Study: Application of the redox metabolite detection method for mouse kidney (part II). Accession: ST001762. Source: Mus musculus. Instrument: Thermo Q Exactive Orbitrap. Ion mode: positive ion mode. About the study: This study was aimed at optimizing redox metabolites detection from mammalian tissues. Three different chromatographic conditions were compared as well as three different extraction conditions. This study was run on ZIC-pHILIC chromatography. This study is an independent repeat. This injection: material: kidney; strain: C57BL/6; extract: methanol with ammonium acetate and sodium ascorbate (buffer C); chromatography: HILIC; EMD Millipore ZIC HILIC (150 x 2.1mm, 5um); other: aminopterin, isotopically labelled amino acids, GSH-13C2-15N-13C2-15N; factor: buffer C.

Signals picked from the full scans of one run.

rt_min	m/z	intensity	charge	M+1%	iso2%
9.35	320.053	1.9e5	-	-	-
9.35	225.123	1.9e5	-	-	-
9.35	171.138	1.8e5	-	-	-
9.35	343.144	1.7e5	-	-	-
9.35	348.575	1.3e5	-	-	-
9.35	347.072	8.0e4	-	-	-
9.38	277.139	5.3e5	-	-	-
9.38	263.087	5.1e5	-	-	-
9.38	291.155	3.7e5	-	-	-
9.38	811.112	3.5e5	-	-	-
9.38	888.648	3.1e5	-	-	-
9.38	460.194	2.6e5	-	-	-
9.38	116.034	1.9e5	-	-	-
9.38	936.126	1.7e5	-	-	-
9.38	420.107	1.5e5	-	-	-
9.38	199.169	1.5e5	-	-	-
9.38	122.027	1.3e5	-	-	-
9.38	697.146	1.1e5	-	-	-
9.38	82.014	1.1e5	-	-	-
9.40	276.155	3.7e5	-	-	-
9.40	173.092	3.5e5	-	-	-
9.40	822.435	3.4e5	2	72	-
9.40	267.097	2.8e5	-	-	-
9.40	189.087	1.6e5	-	-	-
9.40	244.165	1.6e5	-	-	-
9.40	399.251	1.1e5	-	-	-
9.40	237.196	1.1e5	-	-	-
9.40	610.184	1.0e5	-	-	-
9.43	686.099	7.7e5	1	26	-
9.43	186.087	6.4e5	-	-	-
9.43	169.058	5.1e5	-	-	-
9.43	155.043	3.7e5	-	-	-
9.43	169.986	2.2e5	-	-	-
9.43	516.426	2.0e5	-	-	-
9.43	313.114	1.9e5	-	-	-
9.43	242.113	1.5e5	-	-	-
9.43	195.032	1.4e5	-	-	-
9.43	294.027	1.1e5	-	-	-
9.43	206.067	7.9e4	-	-	-
9.45	222.090	1.1e6	-	-	-
